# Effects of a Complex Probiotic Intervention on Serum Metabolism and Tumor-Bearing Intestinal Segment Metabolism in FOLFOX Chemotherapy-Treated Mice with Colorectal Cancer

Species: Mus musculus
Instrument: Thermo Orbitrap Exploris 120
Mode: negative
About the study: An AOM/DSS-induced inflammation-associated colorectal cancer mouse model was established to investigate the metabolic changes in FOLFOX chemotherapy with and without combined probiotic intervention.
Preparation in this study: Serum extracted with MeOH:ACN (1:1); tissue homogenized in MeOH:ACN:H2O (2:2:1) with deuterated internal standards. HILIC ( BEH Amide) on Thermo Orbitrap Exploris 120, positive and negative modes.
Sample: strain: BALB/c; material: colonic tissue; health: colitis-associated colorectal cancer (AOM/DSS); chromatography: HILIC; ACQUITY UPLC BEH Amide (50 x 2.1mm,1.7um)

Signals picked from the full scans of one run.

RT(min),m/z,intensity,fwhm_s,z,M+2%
1.32,210.960,1.4e5,9,-,-
1.32,213.087,1.3e5,11,-,-
1.32,413.056,1.3e5,6,-,-
1.32,496.894,1.2e5,5,-,-
1.32,762.506,1.1e5,16,-,-
1.32,484.915,1.0e5,4,-,-
1.33,73.029,8.8e5,39,-,-
1.33,135.970,7.1e5,24,-,-
1.33,416.227,4.6e5,5,-,-
1.33,152.883,4.0e5,9,-,-
1.33,618.956,3.3e5,6,-,-
1.33,193.879,2.9e5,11,-,-
1.33,171.888,2.8e5,15,-,-
1.33,313.943,2.7e5,8,-,-
1.33,234.956,2.6e5,7,-,-
1.33,228.027,2.6e5,36,-,-
1.33,331.914,2.4e5,7,-,-
1.33,482.917,2.0e5,7,-,-
1.33,498.891,2.0e5,5,-,-
1.33,180.016,1.9e5,24,-,-
1.33,293.940,1.6e5,9,-,-
1.33,474.074,1.3e5,13,-,-
1.33,218.081,1.2e5,3,-,-
1.33,309.914,1.1e5,7,-,-
1.33,385.050,1.1e5,7,-,-
1.33,347.888,9.6e4,3,-,-
1.34,135.894,7.0e5,17,-,-
1.34,192.989,6.8e5,11,-,-
1.34,156.004,4.1e5,42,-,-
1.34,528.271,4.0e5,7,-,-
1.34,251.015,2.7e5,16,-,-
1.34,173.885,2.3e5,12,-,-
1.34,137.891,2.2e5,17,-,-
1.34,179.902,2.2e5,14,-,-
1.34,326.109,2.1e5,10,-,-
1.34,315.940,1.7e5,8,-,-
1.34,480.920,1.7e5,6,-,-
1.34,345.891,1.3e5,7,-,-
1.34,242.789,1.1e5,4,-,-
1.34,471.241,1.0e5,3,-,-
1.34,326.186,9.9e4,21,-,-
1.35,121.944,1.0e6,19,-,-
1.35,137.917,4.8e5,17,-,-
1.35,177.905,3.4e5,11,-,-
1.35,160.040,3.2e5,5,-,-
1.35,572.241,2.9e5,4,-,-
1.35,207.952,2.6e5,14,-,-
1.35,195.876,2.0e5,10,-,-
1.35,277.966,1.3e5,9,-,-
1.35,238.084,1.1e5,3,-,-
1.36,193.071,3.7e5,5,-,-
1.36,194.986,2.3e5,11,-,-
1.36,588.215,2.2e5,5,-,-
1.36,118.969,1.9e5,25,-,-
1.36,220.898,1.8e5,15,-,-
1.36,324.038,1.8e5,6,-,-
1.36,195.944,1.3e5,11,-,-
1.36,871.579,1.3e5,14,1,-
1.36,599.260,1.3e5,3,-,-
1.37,206.081,4.9e5,4,-,-
1.37,98.019,2.3e5,10,-,-
1.37,309.024,1.9e5,8,-,-
1.37,118.022,1.1e5,18,-,-
1.37,373.970,9.3e4,5,-,-
1.39,112.985,8.5e5,57,-,-
1.39,94.980,7.4e5,36,-,-
1.39,137.024,5.7e5,5,-,-
1.39,166.013,3.9e5,4,-,-
1.39,293.051,3.3e5,8,-,-
1.39,339.057,2.8e5,3,-,-
1.39,328.096,2.7e5,3,-,-
1.39,222.963,1.5e5,19,-,-
1.39,238.009,1.4e5,30,-,-
1.39,209.853,1.3e5,14,-,-
1.39,235.982,1.3e5,17,-,-
1.39,226.815,1.1e5,7,-,-
1.39,269.808,1.0e5,12,-,-
1.40,162.939,1.0e6,24,-,-
1.40,843.548,2.4e5,15,-,-
1.40,512.267,2.2e5,4,-,-
1.40,189.112,2.2e5,4,-,-
1.40,236.871,9.1e4,6,-,-
1.41,190.035,7.6e5,35,-,-
1.41,155.020,4.5e5,42,-,-
1.41,217.033,3.3e5,13,-,-
1.41,287.054,1.0e5,3,-,-
1.41,233.007,9.7e4,8,-,-
1.42,251.078,9.8e5,5,-,-
1.42,294.008,3.9e5,5,-,-
1.42,204.924,2.4e5,15,-,-
1.42,234.062,2.0e5,18,-,-
1.42,309.982,1.5e5,3,-,-
1.42,160.935,1.5e5,22,-,-
1.42,551.266,1.5e5,6,-,-
1.42,305.047,1.3e5,9,-,-
1.42,164.937,9.6e4,7,-,-
1.43,325.183,4.1e5,36,-,-
1.43,309.206,2.0e5,7,-,-
1.43,132.946,1.9e5,25,-,-
1.43,391.284,1.5e5,21,-,-
1.43,309.279,1.3e5,28,-,-
1.43,393.194,1.2e5,5,-,-
1.43,161.913,1.2e5,26,-,-
1.43,327.766,1.1e5,11,-,-
1.43,841.577,9.2e4,10,-,-
1.44,114.934,1.1e5,19,-,-
1.45,188.035,2.2e5,5,-,-
1.45,179.988,1.1e5,27,-,-
1.45,120.020,1.0e5,23,-,-
1.46,98.020,4.5e5,4,-,-
1.47,259.042,1.2e6,4,-,-
1.47,193.013,1.1e6,4,-,-
1.47,97.004,5.1e5,5,-,-
1.47,114.030,5.1e5,5,-,-
1.47,165.019,5.0e5,7,-,-
1.47,195.010,3.8e5,4,-,-
1.47,340.925,3.5e5,5,-,-
1.47,351.970,3.0e5,5,-,-
1.47,329.989,2.7e5,5,-,-
1.47,324.952,2.3e5,5,-,-
1.47,383.918,2.2e5,5,-,-
1.47,158.033,2.1e5,3,-,-
1.47,242.013,2.1e5,5,-,-
1.47,112.015,2.1e5,46,-,-
1.47,315.056,2.0e5,4,-,-
1.47,230.968,1.8e5,3,-,-
1.47,140.010,1.7e5,5,-,-
1.47,840.574,1.6e5,17,-,-
1.47,442.066,1.5e5,3,-,-
1.47,342.923,1.4e5,4,-,-
1.47,281.024,1.3e5,3,-,-
1.47,331.030,1.3e5,3,-,-
1.47,373.970,1.2e5,5,-,-
1.47,85.004,1.1e5,25,-,-
1.47,257.987,1.1e5,3,-,-
1.48,237.054,1.1e6,4,-,-
1.48,192.066,7.1e5,4,-,-
1.48,129.055,6.5e5,26,-,-
1.48,220.031,6.4e5,5,-,-
1.48,367.944,5.1e5,5,-,-
1.48,345.963,4.2e5,5,-,-
1.48,214.995,3.2e5,5,-,-
1.48,174.022,2.9e5,6,-,-
1.48,256.044,2.7e5,13,-,-
1.48,239.039,2.5e5,5,-,-
1.48,278.050,2.4e5,5,-,-
1.48,256.068,1.7e5,4,-,-
1.48,357.997,1.6e5,7,-,-
1.48,385.015,1.5e5,5,-,-
1.48,452.921,1.4e5,5,-,-
1.48,468.895,1.3e5,5,-,-
1.48,216.992,1.3e5,5,-,-
1.48,147.012,1.1e5,22,-,-
1.48,425.902,1.1e5,3,-,-
1.48,244.174,1.0e5,7,-,-
1.50,98.028,4.8e5,16,-,-
1.50,171.957,2.2e5,17,-,-
1.50,816.575,1.6e5,21,-,-
1.50,294.023,1.2e5,6,-,-
1.50,181.050,1.2e5,5,-,-
1.50,352.788,1.2e5,13,-,-
1.50,98.050,1.1e5,14,-,-
1.50,356.899,1.0e5,3,-,-
1.51,315.123,2.9e5,4,-,-
1.51,379.807,1.2e5,17,-,-
1.51,139.026,1.0e5,12,-,-
1.51,173.954,9.1e4,7,-,-
1.52,290.051,3.8e5,23,-,-
1.52,225.926,3.6e5,18,-,-
1.52,289.067,3.2e5,23,-,-
1.52,117.928,2.6e5,25,-,-
1.52,197.012,1.9e5,9,-,-
1.52,371.242,1.7e5,4,-,-
1.52,235.012,1.5e5,12,-,-
1.52,342.093,1.5e5,16,-,-
1.52,163.040,1.4e5,25,-,-
1.52,294.077,1.2e5,13,-,-
1.52,354.785,1.2e5,13,-,-
1.52,277.050,1.1e5,8,-,-
1.52,842.589,1.1e5,11,-,-
1.52,338.811,1.0e5,5,-,-
1.52,240.022,1.0e5,6,-,-
1.52,363.833,9.8e4,5,-,-
1.53,196.001,3.6e5,37,-,-
1.53,183.001,3.3e5,15,-,-
1.53,99.021,3.0e5,29,-,-
1.53,162.042,2.7e5,7,-,-
1.53,198.907,2.5e5,22,-,-
1.53,281.082,1.3e5,19,-,-
1.53,868.606,1.0e5,15,-,-
1.53,215.991,9.7e4,14,-,-
1.53,515.286,9.6e4,3,-,-
1.53,406.826,9.4e4,14,-,-
1.54,243.170,8.1e5,9,-,-
1.54,155.983,5.2e5,17,-,-
1.54,219.038,4.1e5,13,-,-
1.54,276.071,3.3e5,23,-,-
1.54,107.050,2.8e5,3,-,-
1.54,263.139,2.6e5,5,-,-
1.54,242.996,2.5e5,5,-,-
1.54,437.169,2.1e5,5,-,-
1.54,374.174,1.5e5,5,-,-
1.54,157.980,1.4e5,18,-,-
1.54,167.034,1.3e5,3,-,-
1.54,231.943,1.2e5,19,-,-
1.54,381.804,1.0e5,11,-,-
1.55,102.031,8.6e5,29,-,-
1.55,180.027,7.6e5,21,-,-
1.55,191.078,5.0e5,4,-,-
1.55,224.048,3.3e5,12,-,-
1.55,305.054,2.7e5,5,-,-
1.55,332.072,2.7e5,5,-,-
1.55,192.033,2.4e5,5,-,-
1.55,272.041,2.2e5,15,-,-
1.55,101.034,1.6e5,28,-,-
1.55,410.150,1.4e5,3,-,-
1.55,295.061,1.4e5,23,-,-
1.55,245.984,1.0e5,11,-,-
1.55,201.012,1.0e5,15,-,-
1.56,224.961,1.1e6,4,-,-
1.56,141.980,5.2e5,4,-,-
1.56,240.935,4.0e5,5,-,-
1.56,261.127,3.4e5,7,-,-
1.56,197.942,3.4e5,3,-,-
1.56,311.167,2.7e5,36,-,-
1.56,261.043,1.5e5,4,-,-
1.56,213.916,1.3e5,3,-,-
1.56,261.023,9.8e4,12,-,-
1.57,443.255,7.6e5,7,1,35
1.57,98.028,4.5e5,21,-,-
1.57,185.038,2.9e5,21,-,-
1.57,160.993,1.7e5,19,-,-
1.57,458.347,9.4e4,3,-,-
1.59,325.128,9.0e5,4,1,-
1.59,503.266,3.9e5,6,1,-
1.59,543.317,2.6e5,5,1,-
1.59,465.237,1.7e5,5,-,-
1.59,489.282,1.7e5,6,-,-
1.59,388.123,1.5e5,4,-,-
1.59,334.086,1.4e5,3,-,-
1.59,217.061,1.2e5,6,-,-
1.59,511.321,1.0e5,3,-,-
1.59,257.042,9.7e4,14,-,-
1.59,245.046,9.7e4,9,-,-
1.60,872.648,7.9e5,6,1,-
1.60,845.628,6.6e5,6,1,-
1.60,871.689,6.4e5,6,1,-
1.60,182.075,5.5e5,4,-,-
1.60,847.640,5.4e5,7,1,38
1.60,874.661,5.3e5,6,1,-
1.60,470.274,5.1e5,6,1,-
1.60,268.059,5.1e5,5,-,-
1.60,241.040,4.9e5,4,-,-
1.60,265.084,3.6e5,4,-,-
1.60,506.310,2.6e5,6,-,-
1.60,284.033,2.5e5,4,-,-
1.60,219.058,2.5e5,3,-,-
1.60,304.095,2.4e5,3,-,-
1.60,257.014,2.2e5,5,-,-
1.60,867.657,2.1e5,5,1,-
1.60,87.045,2.1e5,17,-,-
1.60,243.037,1.7e5,3,-,-
1.60,139.092,1.5e5,3,-,-
1.60,843.612,1.4e5,4,-,-
1.60,308.052,1.3e5,3,-,-
1.60,374.123,1.3e5,3,-,-
1.60,357.096,1.2e5,3,-,-
1.60,908.683,1.1e5,5,-,-
1.60,481.211,1.1e5,4,-,-
1.60,320.069,1.0e5,4,-,-
1.61,869.672,9.6e5,5,1,-
1.61,188.092,4.9e5,4,-,-
1.61,98.020,4.4e5,7,-,-
1.61,176.038,3.6e5,4,-,-
1.61,375.108,2.2e5,4,-,-
1.61,294.049,2.2e5,8,-,-
1.61,180.033,1.8e5,3,-,-
1.61,870.630,1.2e5,5,-,-
1.61,184.097,1.1e5,5,-,-
1.61,202.054,1.0e5,4,-,-
1.62,739.550,3.9e5,5,1,38
1.62,131.034,2.9e5,18,-,-
1.62,310.114,1.6e5,4,-,-
1.62,843.657,1.5e5,5,-,-
1.62,198.975,1.3e5,19,-,-
1.62,243.027,1.2e5,5,-,-
1.62,268.030,1.1e5,23,-,-
1.62,492.255,1.0e5,4,-,-
1.62,118.992,9.2e4,14,-,-
1.63,396.107,3.9e5,4,-,-
1.63,143.991,3.8e5,25,-,-
1.63,764.597,3.7e5,5,-,-
1.63,844.615,2.5e5,5,-,-
1.63,841.642,2.3e5,5,1,-
1.63,197.807,1.7e5,24,-,-
1.63,227.128,1.6e5,3,-,-
1.63,188.012,1.5e5,14,-,-
1.63,247.054,1.3e5,12,-,-
1.63,269.248,1.1e5,23,-,-
1.63,393.194,9.8e4,3,-,-
1.64,273.006,8.5e5,5,1,-
1.64,333.111,6.1e5,4,-,-
1.64,172.097,4.2e5,4,-,-
1.64,818.598,3.9e5,5,1,-
1.64,283.190,2.5e5,6,-,-
1.64,103.031,1.7e5,15,-,-
1.64,275.044,1.5e5,32,-,-
1.64,817.598,1.4e5,3,-,-
1.64,203.999,1.3e5,14,-,-
1.65,815.626,4.2e5,4,1,-
1.65,213.066,2.7e5,11,-,-
1.65,256.012,2.6e5,18,-,-
1.65,201.033,2.5e5,4,-,-
1.65,192.958,2.3e5,29,-,-
1.65,176.980,1.7e5,29,-,-
1.65,138.017,1.5e5,21,-,-
1.65,258.072,1.4e5,10,-,-
1.65,241.216,1.3e5,51,-,-
1.65,215.032,1.2e5,6,-,-
1.65,498.290,9.7e4,4,-,-
1.66,199.037,7.5e5,4,-,-
1.66,240.035,4.8e5,34,-,-
1.66,159.029,4.4e5,35,-,-
1.66,354.039,2.4e5,11,-,-
1.66,163.061,2.2e5,4,-,-
1.66,321.067,2.1e5,9,-,-
1.66,380.027,2.0e5,3,-,-
1.66,206.974,1.7e5,11,-,-
1.66,195.932,1.3e5,17,-,-
1.66,159.965,1.2e5,22,-,-
1.66,403.083,9.9e4,3,-,-
1.66,163.014,9.7e4,19,-,-
1.66,208.061,9.2e4,6,-,-
1.66,178.978,9.2e4,11,-,-
1.67,792.584,1.0e6,4,1,16
1.67,177.040,6.2e5,35,-,-
1.67,285.206,4.8e5,6,-,-
1.67,99.006,3.3e5,19,-,-
1.67,296.099,2.8e5,7,-,-
1.67,107.050,2.0e5,3,-,-
1.67,561.168,2.0e5,5,-,-
1.67,351.083,1.9e5,12,-,-
1.67,230.024,1.7e5,39,-,-
1.67,97.040,1.7e5,31,-,-
1.67,113.024,1.7e5,33,-,-
1.67,397.994,1.4e5,3,-,-
1.67,383.074,1.2e5,9,-,-
1.67,293.064,1.2e5,3,-,-
1.67,299.005,1.2e5,8,-,-
1.67,179.955,1.0e5,11,-,-
1.69,790.569,7.6e5,4,1,-
1.69,386.075,7.3e5,14,-,-
1.69,151.039,5.8e5,4,-,-
1.69,546.391,4.7e5,4,1,-
1.69,275.031,4.1e5,3,-,-
1.69,248.012,3.0e5,3,-,-
1.69,382.080,2.2e5,3,-,-
1.69,429.061,1.6e5,12,-,-
1.69,291.005,1.6e5,3,-,-
1.69,195.810,1.6e5,22,-,-
1.69,112.003,1.4e5,35,-,-
1.69,848.533,1.3e5,4,-,-
1.69,302.070,1.1e5,6,-,-
1.69,329.247,9.2e4,10,-,-
1.70,84.620,5.9e5,2,-,-
1.70,88.004,5.7e5,36,-,-
1.70,158.082,3.9e5,3,-,-
1.70,253.048,3.7e5,4,-,-
1.70,405.263,2.7e5,5,-,-
1.70,325.062,2.6e5,14,-,-
1.70,142.050,2.4e5,6,-,-
1.70,775.594,2.1e5,4,-,-
1.70,219.175,2.1e5,47,-,-
1.70,272.056,2.1e5,3,-,-
1.70,148.043,2.0e5,4,-,-
1.70,214.108,1.6e5,27,-,-
1.70,778.570,1.4e5,3,-,-
1.70,420.124,1.2e5,7,-,-
1.70,950.482,1.1e5,4,-,-
1.71,849.530,6.1e5,5,1,16
1.71,822.510,5.9e5,5,1,41
1.71,453.153,5.5e5,4,-,-
1.71,366.134,4.8e5,9,-,-
1.71,865.504,4.8e5,5,1,21
1.71,838.484,3.6e5,5,1,63
1.71,142.020,3.2e5,30,-,-
1.71,892.620,3.2e5,3,-,-
1.71,231.043,3.0e5,4,-,-
1.71,197.056,2.5e5,25,-,-
1.71,158.060,2.4e5,34,-,-
1.71,795.494,2.4e5,4,1,82
1.71,211.027,2.0e5,3,-,-
1.71,294.039,1.8e5,4,-,-
1.71,327.133,1.8e5,4,-,-
1.71,185.056,1.7e5,3,-,-
1.71,641.088,1.5e5,31,-,-
1.71,187.097,1.5e5,6,-,-
1.71,923.463,1.4e5,3,-,-
1.71,379.098,1.3e5,7,-,-
1.71,124.040,1.2e5,12,-,-
